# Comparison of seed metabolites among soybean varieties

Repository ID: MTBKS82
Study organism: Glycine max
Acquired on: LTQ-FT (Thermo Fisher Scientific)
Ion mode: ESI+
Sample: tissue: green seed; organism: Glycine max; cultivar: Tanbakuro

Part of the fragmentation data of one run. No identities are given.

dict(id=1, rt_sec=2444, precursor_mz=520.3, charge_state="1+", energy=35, mzs=np.array([184.1,185.2,502.4,503.3]), intensities=np.array([999,40,513,109]))

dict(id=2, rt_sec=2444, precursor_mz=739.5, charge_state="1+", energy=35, mzs=np.array([597.5,598.5,599.6]), intensities=np.array([999,411,56]))

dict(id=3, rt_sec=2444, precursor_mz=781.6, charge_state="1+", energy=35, mzs=np.array([306.5,449.4,500.5,502.5,504.6,518.5,520.5,521.4,595.7,597.9,601.3,667.7,670.9,762.9]), intensities=np.array([592,444,647,999,278,476,283,621,398,321,452,315,230,240]))

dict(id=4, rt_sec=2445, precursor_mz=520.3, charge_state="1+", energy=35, mzs=np.array([184.1,185.1,502.4,503.5]), intensities=np.array([999,36,466,121]))

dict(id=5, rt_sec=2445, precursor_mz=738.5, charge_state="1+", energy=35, mzs=np.array([597.5,598.5]), intensities=np.array([999,324]))

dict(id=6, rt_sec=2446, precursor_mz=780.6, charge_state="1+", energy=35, mzs=np.array([500.5,502.5,503.5,518.5,520.9,531.7,553.4,595.6,596.5,666.6,700.4,760.0,760.6,762.3]), intensities=np.array([297,194,119,122,127,117,203,999,193,225,131,245,272,120]))

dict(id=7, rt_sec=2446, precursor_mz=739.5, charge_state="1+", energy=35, mzs=np.array([597.5,598.5,599.5]), intensities=np.array([999,371,80]))

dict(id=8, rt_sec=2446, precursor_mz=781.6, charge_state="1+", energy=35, mzs=np.array([499.5,500.4,502.4,518.3,521.5,595.5,596.4,597.5,602.0,641.3,667.5,697.9,730.6,763.2]), intensities=np.array([321,847,967,754,556,556,377,680,302,448,586,512,347,999]))

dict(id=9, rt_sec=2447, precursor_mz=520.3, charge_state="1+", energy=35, mzs=np.array([184.1,185.1,502.4,503.5]), intensities=np.array([999,46,471,111]))

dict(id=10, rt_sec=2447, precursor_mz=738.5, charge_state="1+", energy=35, mzs=np.array([597.5,598.6]), intensities=np.array([999,278]))

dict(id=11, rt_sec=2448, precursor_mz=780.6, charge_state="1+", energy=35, mzs=np.array([376.0,453.4,500.3,502.3,520.2,553.4,588.1,595.4,596.4,697.5,701.6,743.8,760.3,761.4]), intensities=np.array([321,417,999,323,236,612,279,368,337,448,274,411,501,503]))

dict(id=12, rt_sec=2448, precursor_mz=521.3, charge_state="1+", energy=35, mzs=np.array([184.1,185.1,502.4,503.4]), intensities=np.array([999,53,499,149]))

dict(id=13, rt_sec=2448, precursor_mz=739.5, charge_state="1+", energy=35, mzs=np.array([597.5,598.5,599.5]), intensities=np.array([999,347,82]))

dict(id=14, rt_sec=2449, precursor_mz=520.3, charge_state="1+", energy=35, mzs=np.array([184.1,185.2,502.4,503.5]), intensities=np.array([999,37,430,99]))

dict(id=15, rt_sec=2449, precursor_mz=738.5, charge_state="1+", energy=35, mzs=np.array([597.5,598.6]), intensities=np.array([999,329]))

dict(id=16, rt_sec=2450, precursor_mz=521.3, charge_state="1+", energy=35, mzs=np.array([184.0,185.0,502.4,503.4]), intensities=np.array([999,45,544,128]))

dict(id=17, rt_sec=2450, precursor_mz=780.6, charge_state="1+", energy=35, mzs=np.array([500.4,501.3,502.4,518.9,520.2,521.4,553.6,595.3,596.6,597.5,601.6,667.6,701.5,761.1]), intensities=np.array([697,290,953,552,999,240,512,701,400,394,239,707,242,983]))

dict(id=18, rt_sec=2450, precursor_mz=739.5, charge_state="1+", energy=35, mzs=np.array([597.5,598.5,599.6]), intensities=np.array([999,384,69]))

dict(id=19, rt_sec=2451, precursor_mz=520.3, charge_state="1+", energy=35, mzs=np.array([184.1,185.2,502.4,503.4]), intensities=np.array([999,48,441,116]))

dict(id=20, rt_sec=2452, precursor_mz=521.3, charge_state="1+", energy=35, mzs=np.array([184.2,185.2,502.4,503.4]), intensities=np.array([999,53,531,126]))

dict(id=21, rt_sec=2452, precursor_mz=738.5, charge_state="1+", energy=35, mzs=np.array([597.5,598.6]), intensities=np.array([999,321]))

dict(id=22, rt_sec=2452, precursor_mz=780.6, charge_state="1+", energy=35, mzs=np.array([317.5,500.6,502.2,503.4,519.9,595.5,596.3,604.0,610.3,622.3,641.1,743.3,760.8,762.4]), intensities=np.array([202,508,999,324,198,708,197,159,215,190,470,216,147,289]))

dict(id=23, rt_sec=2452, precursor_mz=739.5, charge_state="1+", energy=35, mzs=np.array([597.5,598.5,599.4]), intensities=np.array([999,374,101]))

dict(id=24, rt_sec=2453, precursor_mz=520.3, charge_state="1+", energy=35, mzs=np.array([184.1,185.1,502.4,503.4]), intensities=np.array([999,45,523,120]))

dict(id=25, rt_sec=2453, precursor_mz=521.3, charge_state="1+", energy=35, mzs=np.array([184.1,185.1,502.4,503.3,504.5]), intensities=np.array([999,56,518,137,22]))

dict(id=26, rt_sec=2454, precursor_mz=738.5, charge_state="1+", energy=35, mzs=np.array([597.5,598.5]), intensities=np.array([999,341]))

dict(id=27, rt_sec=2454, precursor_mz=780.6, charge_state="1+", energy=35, mzs=np.array([500.4,501.5,502.5,519.7,529.2,553.5,595.4,596.4,628.6,721.3,722.4,724.3,733.5,760.9]), intensities=np.array([528,400,552,276,148,400,999,232,184,368,150,239,208,270]))

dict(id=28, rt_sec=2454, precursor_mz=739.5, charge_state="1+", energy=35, mzs=np.array([597.5,598.5,599.6]), intensities=np.array([999,381,53]))

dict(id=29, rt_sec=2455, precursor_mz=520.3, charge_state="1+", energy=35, mzs=np.array([184.1,185.1,502.4,503.4]), intensities=np.array([999,52,459,111]))

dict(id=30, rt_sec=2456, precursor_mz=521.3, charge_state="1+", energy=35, mzs=np.array([184.1,185.1,502.4,503.4,504.4]), intensities=np.array([999,50,527,133,24]))
